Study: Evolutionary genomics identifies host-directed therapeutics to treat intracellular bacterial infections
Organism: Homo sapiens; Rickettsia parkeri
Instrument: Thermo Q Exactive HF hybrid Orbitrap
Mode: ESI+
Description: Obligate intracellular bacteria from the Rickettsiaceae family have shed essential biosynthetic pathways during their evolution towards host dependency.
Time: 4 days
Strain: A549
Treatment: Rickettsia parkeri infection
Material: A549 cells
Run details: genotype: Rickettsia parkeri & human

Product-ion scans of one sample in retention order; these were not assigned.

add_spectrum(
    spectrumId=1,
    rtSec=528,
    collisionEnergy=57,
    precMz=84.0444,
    peaks={56.050: 477, 84.044: 1000}
)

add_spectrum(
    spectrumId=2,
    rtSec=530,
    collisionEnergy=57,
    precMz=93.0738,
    peaks={51.437: 790, 51.827: 638, 53.420: 688, 53.805: 729, 57.730: 793, 93.074: 1000}
)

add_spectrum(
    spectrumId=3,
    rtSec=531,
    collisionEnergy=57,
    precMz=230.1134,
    peaks={70.065: 1000, 133.061: 45, 213.087: 61, 230.113: 233}
)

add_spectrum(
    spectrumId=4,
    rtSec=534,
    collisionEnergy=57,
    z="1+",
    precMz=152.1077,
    peaks={58.065: 48, 59.068: 67, 60.075: 111, 61.081: 83, 87.063: 290, 88.070: 956, 89.076: 824, 91.103: 25, 106.077: 31, 106.103: 96, 107.086: 61, 134.075: 165, 135.081: 1000, 152.108: 133}
)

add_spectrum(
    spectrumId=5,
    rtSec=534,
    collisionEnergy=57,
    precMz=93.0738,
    peaks={62.293: 356, 70.677: 305, 84.241: 290, 88.553: 304, 93.073: 1000}
)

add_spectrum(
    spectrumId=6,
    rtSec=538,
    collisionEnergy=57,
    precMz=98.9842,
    peaks={59.915: 9, 98.984: 1000}
)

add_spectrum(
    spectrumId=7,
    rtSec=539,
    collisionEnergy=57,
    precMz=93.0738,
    peaks={50.998: 589, 62.493: 593, 83.977: 709, 93.074: 1000}
)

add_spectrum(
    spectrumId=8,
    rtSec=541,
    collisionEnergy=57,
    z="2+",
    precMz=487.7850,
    peaks={69.070: 118, 70.065: 372, 72.081: 933, 74.060: 316, 84.081: 378, 86.096: 1000, 101.071: 129, 120.065: 402, 129.102: 258, 219.134: 111, 655.384: 127, 756.433: 341, 855.493: 261, 861.958: 110}
)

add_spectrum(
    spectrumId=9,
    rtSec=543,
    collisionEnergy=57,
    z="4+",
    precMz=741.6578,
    peaks={687.377: 125, 712.142: 136, 737.654: 129, 741.663: 1000, 910.170: 106, 910.495: 117, 915.840: 200, 916.168: 403, 916.497: 293, 948.860: 332, 949.190: 659, 949.526: 511, 952.017: 201, 952.513: 160}
)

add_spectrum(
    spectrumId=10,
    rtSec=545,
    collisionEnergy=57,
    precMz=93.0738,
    peaks={50.167: 449, 50.321: 447, 60.168: 535, 68.332: 429, 70.960: 422, 76.342: 433, 93.074: 1000}
)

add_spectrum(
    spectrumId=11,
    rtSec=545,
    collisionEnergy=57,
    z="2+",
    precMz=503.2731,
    peaks={72.081: 88, 74.060: 32, 84.081: 400, 104.053: 259, 129.102: 134, 130.086: 47, 147.112: 54, 216.573: 38, 245.095: 30, 446.750: 47, 494.268: 61, 503.272: 1000, 690.412: 26, 761.449: 26}
)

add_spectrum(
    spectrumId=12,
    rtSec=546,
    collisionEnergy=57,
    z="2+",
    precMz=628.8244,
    peaks={91.054: 1000, 98.060: 248, 119.049: 228, 127.087: 361, 130.050: 499, 136.076: 796, 147.076: 532, 155.082: 258, 436.267: 220, 555.789: 288, 628.826: 644, 821.382: 195, 890.485: 208, 1110.573: 319}
)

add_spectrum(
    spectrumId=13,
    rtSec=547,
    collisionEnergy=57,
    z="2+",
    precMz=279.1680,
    peaks={56.050: 33, 70.065: 1000, 84.044: 54, 84.081: 357, 86.096: 116, 129.102: 117, 130.086: 54, 147.112: 76, 149.023: 42, 199.108: 60, 218.150: 35, 227.102: 46, 279.168: 351, 460.274: 79}
)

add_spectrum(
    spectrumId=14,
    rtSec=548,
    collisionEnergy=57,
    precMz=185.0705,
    peaks={56.050: 22, 57.053: 31, 59.069: 30, 60.081: 87, 61.084: 140, 71.073: 62, 72.076: 203, 86.096: 32, 87.100: 1000, 98.984: 548, 105.110: 49, 125.000: 514, 126.003: 320}
)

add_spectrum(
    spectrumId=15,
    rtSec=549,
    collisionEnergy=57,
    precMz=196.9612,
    peaks={55.055: 23, 67.054: 25, 98.984: 1000}
)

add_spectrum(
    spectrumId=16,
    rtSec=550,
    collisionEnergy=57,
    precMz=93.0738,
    peaks={87.107: 1000}
)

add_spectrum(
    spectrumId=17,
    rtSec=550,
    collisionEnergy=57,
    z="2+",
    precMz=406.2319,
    peaks={70.065: 1000, 72.081: 102, 103.054: 91, 110.072: 154, 120.081: 334, 156.076: 128, 169.134: 42, 217.134: 70, 245.128: 47, 332.697: 359, 406.233: 187, 468.268: 57, 567.336: 80, 664.387: 44}
)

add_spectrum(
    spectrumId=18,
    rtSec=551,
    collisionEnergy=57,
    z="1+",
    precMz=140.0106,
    peaks={50.401: 731, 54.695: 896, 58.285: 715, 63.892: 690, 70.402: 770, 75.792: 722, 100.749: 1000}
)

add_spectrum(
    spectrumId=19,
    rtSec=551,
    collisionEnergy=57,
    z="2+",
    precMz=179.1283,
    peaks={58.065: 228, 67.054: 238, 70.065: 677, 84.081: 1000, 85.065: 135, 92.078: 159, 96.081: 211, 97.089: 120, 147.612: 259, 152.070: 227, 179.129: 447, 228.171: 394, 229.154: 315, 340.223: 151}
)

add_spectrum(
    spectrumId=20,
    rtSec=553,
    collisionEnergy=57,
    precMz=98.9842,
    peaks={80.974: 6, 98.984: 1000}
)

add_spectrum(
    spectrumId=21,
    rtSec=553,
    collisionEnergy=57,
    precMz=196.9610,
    peaks={55.054: 46, 56.058: 24, 67.054: 40, 68.058: 30, 81.070: 31, 82.073: 28, 84.045: 28, 95.086: 26, 96.089: 25, 98.984: 1000}
)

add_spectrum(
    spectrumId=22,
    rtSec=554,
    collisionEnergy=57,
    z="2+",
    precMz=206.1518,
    peaks={56.050: 14, 58.065: 238, 60.081: 60, 70.065: 164, 84.081: 239, 86.096: 24, 98.096: 23, 138.091: 30, 146.982: 82, 184.157: 30, 185.128: 15, 206.152: 1000, 241.156: 71, 246.847: 14}
)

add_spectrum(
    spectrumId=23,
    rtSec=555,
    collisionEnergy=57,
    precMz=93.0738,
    peaks={54.741: 873, 70.594: 1000, 72.237: 930, 72.242: 923, 90.758: 922}
)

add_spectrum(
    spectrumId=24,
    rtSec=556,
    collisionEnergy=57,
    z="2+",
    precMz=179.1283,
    peaks={58.065: 233, 67.054: 244, 70.065: 551, 76.022: 204, 84.081: 1000, 85.065: 129, 92.078: 131, 96.081: 136, 147.612: 279, 152.071: 278, 179.128: 391, 228.170: 358, 229.155: 276, 340.223: 178}
)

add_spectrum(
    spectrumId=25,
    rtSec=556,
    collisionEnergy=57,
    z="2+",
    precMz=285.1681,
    peaks={70.065: 1000, 72.081: 65, 84.044: 33, 84.081: 182, 129.102: 48, 130.086: 51, 147.113: 61, 169.134: 46, 199.107: 77, 227.103: 68, 285.168: 228, 343.234: 81}
)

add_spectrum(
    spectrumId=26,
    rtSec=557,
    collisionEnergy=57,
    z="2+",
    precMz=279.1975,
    peaks={60.056: 158, 70.065: 799, 71.049: 35, 86.096: 194, 112.087: 70, 115.087: 27, 116.071: 34, 157.108: 26, 158.092: 35, 175.119: 84, 225.170: 32, 249.673: 29, 270.684: 63, 279.197: 1000}
)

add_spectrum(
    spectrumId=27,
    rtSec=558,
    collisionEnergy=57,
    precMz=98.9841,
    peaks={98.984: 1000}
)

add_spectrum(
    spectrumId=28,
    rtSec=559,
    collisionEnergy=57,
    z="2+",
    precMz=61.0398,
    peaks={55.928: 30, 61.040: 1000, 66.670: 35, 67.639: 34, 79.786: 33, 92.406: 35}
)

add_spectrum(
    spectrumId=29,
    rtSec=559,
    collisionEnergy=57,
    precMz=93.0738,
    peaks={72.403: 1000}
)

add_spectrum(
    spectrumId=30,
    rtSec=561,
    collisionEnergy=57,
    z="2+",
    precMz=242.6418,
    peaks={58.065: 652, 67.054: 178, 70.065: 133, 74.024: 96, 84.081: 765, 88.039: 390, 134.045: 164, 153.612: 127, 185.128: 251, 240.171: 283, 242.642: 1000, 306.218: 162, 351.239: 93, 369.249: 117}
)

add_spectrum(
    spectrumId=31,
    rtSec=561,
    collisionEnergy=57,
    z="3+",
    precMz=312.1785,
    peaks={70.065: 457, 71.049: 56, 71.060: 94, 88.087: 28, 95.060: 39, 103.054: 30, 112.087: 38, 115.087: 40, 120.081: 121, 203.150: 30, 253.664: 26, 306.175: 41, 312.178: 1000, 445.236: 35}
)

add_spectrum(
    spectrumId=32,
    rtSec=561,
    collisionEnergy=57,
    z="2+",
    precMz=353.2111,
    peaks={70.065: 280, 71.049: 25, 71.060: 83, 95.060: 19, 103.054: 18, 112.087: 24, 115.086: 33, 116.070: 18, 120.081: 197, 203.150: 23, 255.041: 20, 309.674: 18, 353.211: 1000, 660.358: 26}
)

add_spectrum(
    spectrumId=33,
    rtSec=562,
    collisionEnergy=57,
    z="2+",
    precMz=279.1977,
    peaks={60.056: 142, 70.065: 786, 71.049: 36, 86.096: 213, 112.087: 54, 115.087: 26, 116.071: 45, 149.023: 85, 156.113: 31, 158.093: 31, 175.119: 63, 220.766: 25, 270.684: 48, 279.197: 1000}
)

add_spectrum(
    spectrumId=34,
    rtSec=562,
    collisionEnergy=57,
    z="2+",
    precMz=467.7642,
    peaks={70.065: 433, 71.049: 34, 71.060: 67, 95.060: 45, 112.087: 61, 115.086: 64, 120.081: 157, 203.149: 48, 423.736: 52, 445.235: 110, 445.735: 37, 458.759: 276, 459.254: 100, 467.764: 1000}
)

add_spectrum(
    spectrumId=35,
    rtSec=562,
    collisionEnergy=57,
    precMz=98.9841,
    peaks={62.963: 8, 98.984: 1000}
)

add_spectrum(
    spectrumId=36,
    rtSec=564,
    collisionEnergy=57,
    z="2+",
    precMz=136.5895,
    peaks={60.056: 103, 70.065: 1000, 116.071: 74, 130.097: 28, 158.092: 24, 175.119: 132}
)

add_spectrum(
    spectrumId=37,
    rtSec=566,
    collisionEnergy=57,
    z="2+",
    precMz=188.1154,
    peaks={56.050: 250, 58.065: 319, 60.081: 205, 84.044: 1000, 100.076: 221, 100.591: 475, 102.055: 398, 117.102: 376, 130.050: 205, 133.597: 472, 165.113: 405, 183.149: 518, 188.116: 281, 246.182: 201}
)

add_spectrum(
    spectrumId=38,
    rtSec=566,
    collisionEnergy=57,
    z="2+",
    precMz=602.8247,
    peaks={84.044: 335, 84.081: 736, 91.054: 296, 115.086: 118, 119.049: 97, 126.102: 77, 129.102: 299, 130.050: 84, 136.076: 389, 147.076: 68, 154.097: 41, 529.790: 144, 602.825: 1000, 831.410: 54}
)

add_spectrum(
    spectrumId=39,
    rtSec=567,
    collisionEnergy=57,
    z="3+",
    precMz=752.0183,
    peaks={155.081: 324, 344.109: 407, 415.146: 280, 472.168: 500, 543.204: 466, 763.885: 463, 764.387: 377, 792.397: 357, 820.907: 1000, 821.407: 828, 821.907: 318, 856.425: 603, 856.925: 481, 920.454: 264}
)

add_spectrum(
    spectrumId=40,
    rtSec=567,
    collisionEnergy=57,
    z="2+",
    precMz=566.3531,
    peaks={88.087: 32, 98.060: 42, 112.087: 30, 126.055: 24, 155.081: 12, 169.108: 36, 197.104: 18, 197.140: 12, 203.150: 25, 268.174: 13, 313.234: 19, 341.229: 38, 557.843: 15, 566.353: 1000}
)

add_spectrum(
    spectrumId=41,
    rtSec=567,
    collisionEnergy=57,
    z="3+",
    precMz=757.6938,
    peaks={344.109: 417, 472.168: 498, 543.204: 517, 763.884: 505, 764.386: 378, 792.395: 366, 792.896: 320, 820.908: 1000, 821.407: 935, 821.906: 333, 856.426: 729, 856.926: 640, 920.459: 314, 920.954: 341}
)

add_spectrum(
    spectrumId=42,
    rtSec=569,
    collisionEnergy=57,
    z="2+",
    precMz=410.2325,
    peaks={70.065: 235, 71.049: 28, 71.060: 56, 95.060: 21, 103.054: 21, 112.087: 31, 113.071: 19, 115.086: 29, 120.081: 150, 136.062: 20, 148.322: 17, 155.082: 21, 410.233: 1000, 774.395: 23}
)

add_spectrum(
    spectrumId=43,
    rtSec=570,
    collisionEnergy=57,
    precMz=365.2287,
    peaks={60.081: 48, 68.998: 28, 71.073: 100, 77.109: 43, 86.096: 242, 97.117: 29, 98.984: 172, 125.000: 167, 182.162: 40, 184.073: 1000, 327.696: 30, 365.228: 40}
)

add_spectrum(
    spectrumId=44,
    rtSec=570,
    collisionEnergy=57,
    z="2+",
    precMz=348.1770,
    peaks={60.045: 1000, 70.065: 426, 84.044: 331, 105.066: 486, 115.087: 87, 136.062: 356, 136.075: 87, 181.060: 98, 199.071: 78, 216.098: 279, 216.750: 77, 339.664: 173, 480.257: 739, 591.286: 122}
)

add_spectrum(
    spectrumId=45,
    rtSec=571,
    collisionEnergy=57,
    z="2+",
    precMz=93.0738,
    peaks={54.511: 433, 55.191: 381, 58.573: 399, 58.903: 441, 59.154: 388, 83.235: 402, 93.073: 1000, 135.400: 404, 178.055: 558}
)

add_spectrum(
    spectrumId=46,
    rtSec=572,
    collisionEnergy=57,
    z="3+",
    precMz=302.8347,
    peaks={70.065: 532, 71.049: 47, 71.060: 33, 95.060: 34, 103.054: 32, 112.087: 54, 115.086: 40, 120.081: 100, 203.150: 30, 253.662: 31, 288.829: 30, 296.832: 39, 302.835: 1000, 445.234: 27}
)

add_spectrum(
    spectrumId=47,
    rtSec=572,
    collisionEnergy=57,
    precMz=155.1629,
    peaks={60.075: 287, 90.118: 189, 91.125: 329, 110.072: 69, 137.153: 68, 138.136: 1000, 140.141: 39, 155.163: 241}
)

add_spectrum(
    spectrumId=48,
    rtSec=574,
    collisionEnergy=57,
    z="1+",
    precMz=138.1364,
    peaks={60.075: 369, 92.124: 73, 115.005: 38, 138.136: 1000}
)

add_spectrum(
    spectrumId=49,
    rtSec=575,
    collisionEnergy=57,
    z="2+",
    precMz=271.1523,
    peaks={70.065: 1000, 71.068: 22, 84.044: 38, 84.081: 215, 129.102: 72, 130.086: 39, 141.102: 22, 147.112: 54, 181.097: 23, 199.107: 51, 227.102: 56, 271.153: 142, 315.203: 68, 426.235: 23}
)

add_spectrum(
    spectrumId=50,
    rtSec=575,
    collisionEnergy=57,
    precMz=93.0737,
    peaks={56.862: 967, 57.679: 1000, 79.614: 863}
)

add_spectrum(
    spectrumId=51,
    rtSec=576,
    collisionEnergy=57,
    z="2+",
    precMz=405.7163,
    peaks={70.065: 765, 83.060: 183, 84.081: 271, 93.045: 151, 103.054: 69, 110.071: 1000, 120.081: 252, 129.102: 86, 216.916: 70, 235.119: 93, 337.186: 77, 396.711: 116, 405.716: 462, 673.369: 157}
)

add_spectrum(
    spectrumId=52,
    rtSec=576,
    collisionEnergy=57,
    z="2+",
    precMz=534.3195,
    peaks={83.061: 17, 84.044: 89, 86.096: 20, 98.060: 20, 101.071: 18, 115.086: 15, 126.055: 28, 181.061: 13, 203.150: 24, 237.135: 16, 525.313: 24, 525.805: 63, 526.313: 15, 534.319: 1000}
)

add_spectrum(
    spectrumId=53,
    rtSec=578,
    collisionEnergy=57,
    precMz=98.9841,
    peaks={98.984: 1000}
)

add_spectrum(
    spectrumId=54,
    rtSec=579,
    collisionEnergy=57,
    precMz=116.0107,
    peaks={70.065: 1000, 98.984: 47}
)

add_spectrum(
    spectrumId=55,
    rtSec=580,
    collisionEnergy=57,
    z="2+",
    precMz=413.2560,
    peaks={70.065: 933, 71.060: 109, 84.044: 39, 86.096: 70, 88.087: 35, 115.087: 89, 126.102: 42, 183.125: 47, 211.119: 28, 340.221: 30, 349.225: 48, 397.735: 51, 398.286: 27, 413.256: 1000}
)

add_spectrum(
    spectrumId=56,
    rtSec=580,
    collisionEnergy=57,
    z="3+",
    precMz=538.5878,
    peaks={122.071: 161, 153.102: 114, 155.082: 189, 162.103: 131, 167.093: 117, 195.087: 136, 235.118: 184, 361.692: 315, 538.588: 1000, 552.775: 271, 553.277: 121, 625.325: 166, 722.376: 111, 892.385: 164}
)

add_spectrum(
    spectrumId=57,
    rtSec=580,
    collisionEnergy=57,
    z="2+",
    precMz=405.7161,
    peaks={70.065: 692, 83.060: 218, 84.081: 289, 93.045: 151, 103.054: 74, 110.071: 1000, 120.081: 271, 129.102: 87, 147.112: 80, 235.118: 85, 337.186: 105, 396.711: 102, 405.716: 503, 673.367: 153}
)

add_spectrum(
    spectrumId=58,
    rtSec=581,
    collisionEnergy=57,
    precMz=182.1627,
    peaks={55.945: 113, 56.960: 98, 60.056: 213, 77.109: 1000, 123.114: 115, 137.141: 135, 182.163: 385}
)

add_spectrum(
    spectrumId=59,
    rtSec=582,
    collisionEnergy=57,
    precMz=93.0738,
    peaks={50.625: 666, 62.550: 719, 64.024: 748, 72.426: 659, 93.074: 1000}
)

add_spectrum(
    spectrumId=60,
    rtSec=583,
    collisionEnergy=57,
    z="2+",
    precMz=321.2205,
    peaks={55.054: 190, 56.050: 49, 57.057: 41, 70.065: 621, 72.081: 1000, 84.081: 566, 129.102: 277, 143.118: 278, 147.113: 43, 171.113: 217, 226.154: 59, 236.167: 160, 321.218: 93, 471.329: 396}
)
